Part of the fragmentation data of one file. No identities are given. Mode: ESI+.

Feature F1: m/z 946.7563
m/z:
946.751 74.096 83.083 845.490 73.011 886.426 742.919 759.621 44.049 923.436 291.191 689.516 883.763
Relative:
1.00 0.13 0.01 0.01 0.01 0.01 0.01 0.01 0.01 0.01 0.01 0.01 0.01

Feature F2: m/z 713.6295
m/z:
496.443 468.411 467.409 495.440 440.380 439.376 497.445 345.239 469.415 524.473 71.086 441.386 85.101 183.173 184.176 523.471 110.107 313.278
Relative:
1.00 0.78 0.36 0.35 0.35 0.25 0.09 0.07 0.07 0.05 0.04 0.03 0.03 0.02 0.02 0.02 0.02 0.02

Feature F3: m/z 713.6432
m/z:
496.443 440.382 468.412 495.438 467.407 439.377 497.446 345.241 524.475 183.173 469.418 67.054 109.101 441.378
Relative:
1.00 0.47 0.46 0.40 0.28 0.24 0.06 0.06 0.04 0.03 0.03 0.03 0.02 0.02

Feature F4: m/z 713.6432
m/z:
496.442 440.380 495.441 468.411 439.376 467.408 524.473 497.448 183.173 95.085 441.379 523.470 109.101
Relative:
1.00 0.57 0.34 0.33 0.26 0.14 0.10 0.05 0.04 0.03 0.03 0.03 0.02

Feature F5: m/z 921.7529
m/z:
921.750 639.488
Relative:
1.00 0.01

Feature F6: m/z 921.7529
m/z:
921.751 639.493
Relative:
1.00 0.01

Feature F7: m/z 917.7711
m/z:
882.762 600.504 261.220 599.503 262.224 46.065 883.759 604.539 243.210 244.209 319.223 149.130 603.527 81.070 602.521 74.095 123.115 100.112 152.148 340.297 601.509 125.096
Relative:
1.00 0.47 0.34 0.23 0.20 0.14 0.10 0.08 0.07 0.07 0.05 0.05 0.05 0.05 0.04 0.04 0.04 0.04 0.04 0.04 0.04 0.03

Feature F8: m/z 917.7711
m/z:
882.759 600.503 261.221 599.502 604.536 46.066 262.223 603.533 67.053 602.521 123.116 883.759 339.290 319.221 100.111 601.509 864.746 243.213 266.252 244.210 74.097 579.515
Relative:
1.00 0.56 0.48 0.20 0.19 0.18 0.18 0.09 0.08 0.06 0.06 0.05 0.05 0.05 0.04 0.04 0.04 0.04 0.04 0.04 0.03 0.03

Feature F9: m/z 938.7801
m/z:
577.518 903.748 575.502 578.518 291.207 309.216 647.500 603.537 621.485 904.740 311.237 46.066 792.224 313.268 665.503 235.137 627.521 329.283 549.469 157.064 599.495 576.508
Relative:
1.00 0.39 0.31 0.23 0.17 0.15 0.14 0.11 0.10 0.09 0.09 0.08 0.06 0.06 0.05 0.04 0.04 0.04 0.04 0.03 0.03 0.03

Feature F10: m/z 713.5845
m/z:
713.583 440.380 439.376 552.503 345.239 551.498 468.409 327.229 411.342 441.382 412.349 346.245 467.408 149.127 86.096 524.468 125.131 95.084 668.748 61.058
Relative:
1.00 0.13 0.07 0.05 0.05 0.02 0.02 0.02 0.01 0.01 0.01 0.01 0.01 0.01 0.01 0.01 0.01 0.01 0.01 0.01

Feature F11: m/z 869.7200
m/z:
575.503 613.481 869.714 277.215 589.483 100.112 590.481 614.487 179.142 615.497 576.505 587.468 83.085 71.084 55.054 69.069 121.100 185.135 177.128 193.118 666.761 226.945
Relative:
1.00 0.92 0.66 0.61 0.42 0.12 0.11 0.11 0.11 0.10 0.08 0.06 0.04 0.04 0.04 0.03 0.03 0.03 0.03 0.03 0.03 0.03

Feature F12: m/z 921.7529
m/z:
921.752 639.494
Relative:
1.00 0.01

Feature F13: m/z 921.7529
m/z:
921.751 639.494
Relative:
1.00 0.01

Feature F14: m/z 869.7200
m/z:
613.482 575.501 589.481 277.215 869.715 100.112 614.482 576.496 278.218 590.485 179.143 615.491 351.255 616.499 135.118 111.068 176.149 151.110 163.107 226.950 227.109 175.107
Relative:
1.00 0.69 0.63 0.58 0.52 0.19 0.18 0.15 0.12 0.10 0.08 0.05 0.05 0.04 0.04 0.04 0.04 0.04 0.04 0.03 0.03 0.03

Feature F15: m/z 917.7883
m/z:
882.760 600.508 599.501 604.535 261.220 883.765 603.534 46.065 864.754 262.222 243.207 601.508 598.497 602.526 881.764 661.467 580.526 575.506
Relative:
1.00 0.27 0.18 0.16 0.14 0.10 0.07 0.06 0.05 0.05 0.04 0.04 0.03 0.03 0.02 0.02 0.02 0.02

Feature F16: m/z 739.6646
m/z:
522.458 440.380 521.454 439.376 494.427 739.660 550.488 493.422 468.414 466.393 523.459 85.101 441.379 549.485 495.432 496.447 467.405 95.086 551.487 183.176
Relative:
1.00 0.55 0.41 0.35 0.19 0.11 0.11 0.06 0.05 0.05 0.05 0.04 0.03 0.03 0.03 0.02 0.02 0.02 0.02 0.02

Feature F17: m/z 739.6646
m/z:
522.459 440.380 521.455 439.375 550.489 494.426 739.664 493.421 523.463 468.414 466.397 467.405 549.484 183.173 85.102 57.070 465.381 496.446 495.431 71.087 184.174
Relative:
1.00 0.48 0.40 0.33 0.14 0.13 0.11 0.11 0.08 0.07 0.07 0.04 0.04 0.03 0.03 0.03 0.03 0.03 0.02 0.02 0.02

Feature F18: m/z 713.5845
m/z:
713.582 345.235 440.383 46.065 665.071 439.371 412.345 161.130 45.044 439.306 315.196 370.351 184.072 431.385 580.540 411.347 497.447 523.474 682.615 226.950 496.434 524.476
Relative:
1.00 0.10 0.08 0.07 0.04 0.03 0.03 0.03 0.03 0.03 0.03 0.02 0.02 0.02 0.02 0.02 0.02 0.02 0.02 0.02 0.02 0.02

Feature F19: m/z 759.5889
m/z:
759.588 184.073 185.076 90.976 472.870 282.052 504.088 741.658 281.046 608.973 743.562 376.116 695.664
Relative:
1.00 0.15 0.05 0.02 0.02 0.02 0.01 0.01 0.01 0.01 0.01 0.01 0.01

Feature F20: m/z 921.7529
m/z:
921.750 922.009
Relative:
1.00 0.32

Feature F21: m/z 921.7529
m/z:
921.750 319.225
Relative:
1.00 0.01

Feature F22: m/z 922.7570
m/z:
922.753 46.064 789.987 226.948
Relative:
1.00 0.01 0.01 0.01

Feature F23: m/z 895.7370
m/z:
895.745 277.216 601.515 613.480 615.498 179.142 614.493 259.204 602.526 579.532 100.111 283.012 284.203 829.657 351.258 862.529 95.087 93.071 860.763 81.070 337.276 99.077
Relative:
1.00 0.63 0.49 0.45 0.44 0.25 0.11 0.09 0.07 0.05 0.04 0.04 0.04 0.04 0.04 0.04 0.04 0.03 0.03 0.03 0.03 0.03

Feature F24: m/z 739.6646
m/z:
466.395 440.379 578.523 439.378 465.391 739.662 522.455 550.489 467.400 493.420 468.412 494.425 577.514 441.383 521.452 523.473 85.099 57.069 549.488 265.245 166.090 579.523
Relative:
1.00 0.89 0.80 0.59 0.49 0.41 0.26 0.22 0.18 0.15 0.14 0.13 0.12 0.10 0.09 0.09 0.08 0.08 0.08 0.08 0.05 0.05

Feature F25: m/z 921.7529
m/z:
921.748 46.066 117.068
Relative:
1.00 0.02 0.01

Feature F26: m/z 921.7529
m/z:
921.749 46.065 199.142 639.490 677.979 637.451
Relative:
1.00 0.02 0.01 0.01 0.01 0.01

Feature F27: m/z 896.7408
m/z:
896.750 614.484 613.481 616.498 602.521 277.215 601.516 278.212 828.550 151.115 615.496 43.054 640.498 353.259 179.142 107.083 276.209 672.979 420.899 878.707 617.498 243.936
Relative:
1.00 0.60 0.55 0.51 0.50 0.47 0.27 0.22 0.16 0.13 0.12 0.10 0.09 0.09 0.08 0.08 0.07 0.06 0.06 0.05 0.05 0.04

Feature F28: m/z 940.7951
m/z:
905.760 285.221 603.535 623.500 906.761 577.516 604.536 621.490 339.290 267.205 100.110 175.145 311.234 201.165 143.086 87.043 305.219 625.518 930.544 905.495 141.071 681.591
Relative:
1.00 0.70 0.70 0.37 0.28 0.15 0.13 0.09 0.09 0.09 0.08 0.08 0.08 0.07 0.06 0.05 0.05 0.05 0.05 0.05 0.05 0.04

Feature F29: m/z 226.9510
m/z:
90.976 167.017 197.025 57.069 212.122 155.104 101.070 158.963
Relative:
1.00 0.38 0.18 0.08 0.05 0.04 0.03 0.02

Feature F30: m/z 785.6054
m/z:
785.605 184.074 319.229 591.812 503.396 767.631 769.627 647.513 649.361 185.076 740.461 767.659 502.278 434.749 753.811 486.857
Relative:
1.00 0.06 0.02 0.02 0.02 0.02 0.02 0.01 0.01 0.01 0.01 0.01 0.01 0.01 0.01 0.01

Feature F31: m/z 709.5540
m/z:
709.551 341.206 46.065 608.395
Relative:
1.00 0.16 0.05 0.01

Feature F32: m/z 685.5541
m/z:
685.552 317.207 369.319 357.063 158.959
Relative:
1.00 0.13 0.01 0.01 0.01

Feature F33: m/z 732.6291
m/z:
46.065 369.350 732.618 319.224 189.163 560.472 362.924 257.227 365.199 127.112 184.073 161.126 469.416 301.212 320.229 544.038
Relative:
1.00 0.38 0.19 0.07 0.05 0.04 0.04 0.04 0.03 0.03 0.03 0.03 0.03 0.03 0.03 0.03

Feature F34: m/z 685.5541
m/z:
685.552 317.208 226.945 45.032
Relative:
1.00 0.12 0.01 0.01

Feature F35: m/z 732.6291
m/z:
46.065 369.351 732.623 319.223 301.220 184.073 478.325 365.215 683.374 233.222 354.303 97.062 81.069
Relative:
1.00 0.34 0.21 0.09 0.06 0.05 0.04 0.04 0.03 0.03 0.02 0.02 0.02

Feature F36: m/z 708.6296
m/z:
46.065 369.351 708.628 295.227 341.208
Relative:
1.00 0.21 0.08 0.07 0.05

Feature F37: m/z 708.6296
m/z:
46.065 369.349 295.229 708.622 341.207 161.133 277.218
Relative:
1.00 0.17 0.10 0.07 0.03 0.02 0.02

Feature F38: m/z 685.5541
m/z:
685.553 317.207
Relative:
1.00 0.12

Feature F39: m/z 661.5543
m/z:
661.551 293.207 439.205 294.213 458.862 553.291 547.752 311.230 320.895 637.512 292.936
Relative:
1.00 0.16 0.03 0.02 0.02 0.02 0.02 0.01 0.01 0.01 0.01

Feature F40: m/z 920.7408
m/z:
920.738 355.067 235.205 159.115 578.514 750.249 118.969 737.451 696.750 430.916 319.222 569.378 354.160 515.209 730.784 593.496 303.137 524.306 294.210 60.054 861.075 46.064
Relative:
1.00 0.03 0.02 0.02 0.02 0.01 0.01 0.01 0.01 0.01 0.01 0.01 0.01 0.01 0.01 0.01 0.01 0.01 0.01 0.01 0.01 0.01

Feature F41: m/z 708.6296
m/z:
46.065 369.351 295.225 708.625 277.214 179.137 296.223
Relative:
1.00 0.22 0.12 0.08 0.03 0.02 0.02

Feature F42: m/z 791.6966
m/z:
494.426 492.410 602.521 493.422 791.694 491.407 520.443 574.490 546.460 548.476 601.515 774.659 519.444 603.523 495.428 545.454 130.157 263.237 573.486 576.506 46.066 264.241
Relative:
1.00 1.00 0.86 0.73 0.59 0.57 0.39 0.32 0.22 0.21 0.16 0.16 0.12 0.11 0.10 0.10 0.09 0.09 0.09 0.07 0.07 0.06

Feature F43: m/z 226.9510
m/z:
90.976 95.084 147.012 167.019 195.120
Relative:
1.00 0.15 0.06 0.04 0.03

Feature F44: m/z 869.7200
m/z:
869.711 46.065 319.225 801.008 74.095 613.484 337.177 837.675 320.220 158.965 853.996 854.140 610.528 146.984 832.581 599.486 222.019 293.202 853.452 598.484 802.524 466.332
Relative:
1.00 0.12 0.02 0.02 0.02 0.02 0.02 0.02 0.02 0.01 0.01 0.01 0.01 0.01 0.01 0.01 0.01 0.01 0.01 0.01 0.01 0.01

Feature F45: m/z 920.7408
m/z:
920.736 74.096 46.065 885.771 512.313 158.966 603.510 827.443 318.203 902.717 904.309
Relative:
1.00 0.02 0.02 0.01 0.01 0.01 0.01 0.01 0.01 0.01 0.01

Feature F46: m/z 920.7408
m/z:
920.737 74.097 86.095 875.423 158.962 136.121 46.065 447.342 341.230 161.131 606.556 318.209 599.503 638.478 885.774 110.105 627.527 100.110 302.214
Relative:
1.00 0.02 0.01 0.01 0.01 0.01 0.01 0.01 0.01 0.01 0.01 0.01 0.01 0.01 0.01 0.01 0.01 0.01 0.01

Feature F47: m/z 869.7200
m/z:
869.719 46.066 123.081 102.125 319.220 795.471 277.210 551.498 587.400 224.135 615.427 614.479
Relative:
1.00 0.12 0.02 0.01 0.01 0.01 0.01 0.01 0.01 0.01 0.01 0.01

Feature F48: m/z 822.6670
m/z:
822.666 100.112 577.760 511.487 109.099 148.117 542.425
Relative:
1.00 0.44 0.01 0.01 0.01 0.01 0.01

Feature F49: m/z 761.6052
m/z:
761.603 184.073 100.111 668.499 137.133 437.273 647.104 710.938 625.049 624.855 558.077 352.228 593.441 756.932 729.602 549.516 705.855 279.023
Relative:
1.00 0.07 0.04 0.03 0.02 0.02 0.02 0.02 0.01 0.01 0.01 0.01 0.01 0.01 0.01 0.01 0.01 0.01

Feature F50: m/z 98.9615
m/z:
80.973 70.942 65.942
Relative:
1.00 0.18 0.04

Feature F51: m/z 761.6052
m/z:
761.602 185.074 125.131 401.949 100.112 216.917 711.411 697.640 336.927 420.889 326.262 746.013 361.250 663.451
Relative:
1.00 0.04 0.04 0.03 0.03 0.02 0.02 0.01 0.01 0.01 0.01 0.01 0.01 0.01

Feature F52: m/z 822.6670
m/z:
822.664 100.112 542.433 245.231 138.079 520.438
Relative:
1.00 0.11 0.01 0.01 0.01 0.01

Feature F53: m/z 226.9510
m/z:
90.976 55.055 167.016 80.948 64.979 144.139 61.039 67.934
Relative:
1.00 0.11 0.10 0.09 0.08 0.06 0.03 0.02

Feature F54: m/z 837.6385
m/z:
837.639 790.950 184.072 59.060 88.111 822.059 826.049 208.034 158.962 67.015 552.824 430.908 566.886 702.341 702.840
Relative:
1.00 0.02 0.02 0.02 0.02 0.02 0.02 0.01 0.01 0.01 0.01 0.01 0.01 0.01 0.01

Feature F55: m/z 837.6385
m/z:
837.634 712.860 593.508 582.439 428.234 769.474 769.512 430.913 398.896 652.521
Relative:
1.00 0.02 0.01 0.01 0.01 0.01 0.01 0.01 0.01 0.01

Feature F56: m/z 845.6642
m/z:
845.661 46.065 47.069 414.386 764.493 171.112 200.949
Relative:
1.00 0.48 0.03 0.02 0.01 0.01 0.01

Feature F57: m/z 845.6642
m/z:
845.660 46.065 47.069 121.101 415.385 631.826
Relative:
1.00 0.49 0.03 0.01 0.01 0.01

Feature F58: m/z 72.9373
m/z:
72.938 55.935 45.034 41.040 43.018 45.053 45.157 57.160
Relative:
1.00 0.62 0.39 0.32 0.15 0.14 0.02 0.01

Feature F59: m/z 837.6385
m/z:
837.635 566.883 525.344 362.909 90.977 95.031 201.087 769.596 577.510 158.961 741.155 778.580 740.634 226.949 805.555
Relative:
1.00 0.02 0.02 0.01 0.01 0.01 0.01 0.01 0.01 0.01 0.01 0.01 0.01 0.01 0.01

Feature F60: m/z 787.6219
m/z:
787.621 184.073 341.351 652.986 226.951 755.960 285.221 109.099 755.586 723.784 185.071 477.010 533.801 762.489 681.003
Relative:
1.00 0.19 0.05 0.03 0.02 0.01 0.01 0.01 0.01 0.01 0.01 0.01 0.01 0.01 0.01

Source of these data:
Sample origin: Homo sapiens
MS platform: 6545 Q-TOF LC/MS
Study: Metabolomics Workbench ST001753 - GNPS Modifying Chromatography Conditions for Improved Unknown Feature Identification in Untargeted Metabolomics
